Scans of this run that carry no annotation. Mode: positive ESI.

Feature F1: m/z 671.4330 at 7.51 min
<peaks>
103.0804 29
117.0976 30
131.0744 220
175.1401 42
327.1815 37
635.4211 233
635.9257 90
636.4169 37
668.4363 28
671.4269 1000
</peaks>

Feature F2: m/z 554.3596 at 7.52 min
<peaks>
87.0488 25
99.0819 24
117.0949 27
131.0738 33
175.1354 53
233.1794 21
389.2538 24
518.3454 20
525.3500 28
554.3551 1000
</peaks>

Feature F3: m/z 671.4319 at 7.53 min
<peaks>
117.0953 47
131.0736 270
279.2373 36
635.4144 159
635.9260 100
636.4261 33
636.9290 58
671.4293 1000
</peaks>

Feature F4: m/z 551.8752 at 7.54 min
<peaks>
87.0483 792
115.0788 427
117.0920 392
131.0743 450
389.2405 296
447.2593 292
525.3513 1000
525.8530 346
</peaks>

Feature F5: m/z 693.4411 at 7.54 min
<peaks>
117.0946 35
131.0739 150
189.1168 28
657.4298 140
657.9329 79
658.4334 45
658.9517 29
691.4393 31
693.4399 1000
</peaks>

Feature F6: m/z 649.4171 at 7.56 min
<peaks>
117.0951 57
131.0739 151
132.0781 30
230.1211 31
259.1446 25
613.4033 203
613.9122 77
614.4179 37
646.4109 34
647.4532 48
649.4156 1000
</peaks>

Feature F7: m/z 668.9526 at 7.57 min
<peaks>
103.0822 267
131.0742 1000
175.1344 159
259.1387 186
635.4180 973
635.9191 928
636.4366 194
636.9064 205
</peaks>

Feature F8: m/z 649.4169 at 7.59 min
<peaks>
131.0736 209
175.1386 27
189.1161 26
613.4119 209
613.9062 151
614.4058 46
614.9046 53
615.4193 29
649.4178 1000
</peaks>

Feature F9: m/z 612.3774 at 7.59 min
<peaks>
131.0733 172
133.0943 60
175.1382 85
576.3677 207
576.8721 258
577.3723 116
609.3668 73
612.3760 1000
</peaks>

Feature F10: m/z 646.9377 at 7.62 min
<peaks>
103.0790 169
117.0952 219
131.0741 906
132.0784 221
327.1750 182
613.4042 1000
613.9069 850
614.4227 234
645.3807 413
</peaks>

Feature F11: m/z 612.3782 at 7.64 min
<peaks>
89.0655 37
103.0792 87
117.0936 44
131.0738 184
133.0927 35
149.1385 37
337.0863 52
576.3709 280
576.8700 126
577.3747 65
577.8824 34
609.3721 33
612.3777 1000
</peaks>

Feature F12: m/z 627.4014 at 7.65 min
<peaks>
117.0932 45
131.0736 178
591.3908 182
591.8924 161
592.4084 27
592.9016 31
627.4019 1000
</peaks>

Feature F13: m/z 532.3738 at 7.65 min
<peaks>
117.0932 451
157.1256 509
496.3371 1000
497.3354 560
</peaks>

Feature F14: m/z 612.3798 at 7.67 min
<peaks>
103.0783 79
117.0953 59
131.0746 139
279.2330 34
337.0871 68
576.3676 242
576.8737 126
577.3716 105
612.3772 1000
</peaks>

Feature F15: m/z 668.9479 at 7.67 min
<peaks>
103.0786 309
115.0784 210
117.0989 252
131.0748 709
133.0887 260
189.1177 229
233.1774 234
635.4192 1000
635.9164 444
667.3960 291
</peaks>

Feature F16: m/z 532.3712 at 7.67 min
<peaks>
99.0842 504
115.0782 353
496.3316 1000
496.8265 668
</peaks>

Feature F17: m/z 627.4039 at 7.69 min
<peaks>
103.0785 21
115.0775 21
117.0956 33
131.0741 140
591.3917 196
591.8928 133
592.4005 56
592.9040 43
625.4039 21
627.4022 1000
</peaks>

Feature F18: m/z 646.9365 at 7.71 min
<peaks>
87.0489 186
103.0800 213
115.0793 148
117.0964 431
131.0726 767
175.1376 334
335.2592 784
613.4081 1000
613.9113 415
614.3940 178
620.4084 211
645.3849 180
645.4315 163
</peaks>

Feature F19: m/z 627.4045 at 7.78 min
<peaks>
99.0860 14
117.0949 35
175.1356 22
233.1792 22
317.1801 11
389.2538 16
419.2268 18
447.2955 12
477.2672 15
591.3946 12
593.3554 12
598.3967 20
598.9044 14
627.4025 1000
</peaks>

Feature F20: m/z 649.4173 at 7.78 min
<peaks>
103.0431 20
117.0950 58
175.1357 38
233.1766 19
335.2562 47
347.1685 22
371.2399 17
389.2542 14
463.2521 27
521.2971 15
620.4163 18
620.9158 18
637.3758 22
649.4164 1000
</peaks>

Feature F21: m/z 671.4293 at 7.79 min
<peaks>
87.0492 31
103.0439 21
117.0961 53
131.0735 25
157.1073 21
175.1383 30
233.1778 21
348.2909 87
349.2884 21
389.2539 28
507.2865 26
642.4277 21
642.9235 22
671.4287 1000
</peaks>

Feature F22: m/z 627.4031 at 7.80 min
<peaks>
99.0851 14
103.0431 19
117.0943 48
175.1373 25
233.1745 11
331.2066 11
361.1845 18
419.2291 21
477.2696 17
535.3079 12
593.3506 19
598.3987 20
598.9008 15
627.4036 1000
</peaks>

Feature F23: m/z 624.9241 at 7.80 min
<peaks>
103.0420 365
117.0950 953
157.1063 244
175.1354 604
233.1786 270
361.1820 330
419.2263 251
477.2646 201
593.3538 282
594.3546 188
598.3985 430
598.9062 299
621.4189 213
622.0267 1000
</peaks>

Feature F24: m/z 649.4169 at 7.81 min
<peaks>
103.0440 17
115.0790 23
117.0950 63
157.1071 19
175.1366 32
335.2566 28
347.1711 17
405.2102 22
471.3823 53
472.3862 17
579.3331 17
620.4135 29
647.4191 19
649.4155 1000
</peaks>

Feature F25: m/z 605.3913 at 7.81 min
<peaks>
103.0433 17
117.0945 47
157.1247 15
165.0941 94
175.1369 24
233.1770 14
389.2518 13
433.2413 22
491.2846 22
549.3240 16
569.3804 15
576.3873 23
576.8923 18
605.3896 1000
</peaks>

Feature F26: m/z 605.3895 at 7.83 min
<peaks>
87.0490 19
99.0853 16
103.0431 23
117.0951 29
157.1254 12
165.0938 115
175.1365 28
375.1982 22
433.2422 25
491.2799 19
549.3243 18
576.3940 28
576.8835 18
605.3887 1000
</peaks>

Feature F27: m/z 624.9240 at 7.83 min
<peaks>
117.0941 392
157.1042 139
175.1360 285
361.1818 224
371.2427 150
419.2241 228
477.2659 232
535.3065 271
593.3526 219
598.3996 181
598.8997 162
621.4136 205
622.0282 1000
623.0332 207
</peaks>

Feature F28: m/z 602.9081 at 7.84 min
<peaks>
103.0427 424
117.0957 1000
161.0840 304
165.0931 556
175.1361 777
233.1791 501
313.1976 316
317.1630 314
375.1949 461
433.2409 596
491.2856 359
549.3194 759
576.3850 440
576.8896 440
</peaks>

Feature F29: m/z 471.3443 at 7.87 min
<peaks>
246.0253 55
321.2773 175
471.3444 1000
</peaks>

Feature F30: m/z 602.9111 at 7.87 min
<peaks>
87.0480 562
103.0422 410
117.0959 1000
161.0874 417
165.0954 628
175.1357 528
233.1729 413
375.2008 424
433.2414 368
491.2806 604
542.6902 368
549.3033 486
576.3806 788
599.9064 438
</peaks>

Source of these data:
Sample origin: Mus musculus
MS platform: impact
Preparation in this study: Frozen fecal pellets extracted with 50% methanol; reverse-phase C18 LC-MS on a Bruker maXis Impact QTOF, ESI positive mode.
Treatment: Trypanosoma cruzi infection (CL+Luc)
Extract: 50% methanol
Method: LC-MS C18 positive ESI, maXis Impact
Time: day 49 post-infection
Health: Chagas disease (infected)
Latitude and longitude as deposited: 32.84 N, 117.26 W
Material: feces
Infection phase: post
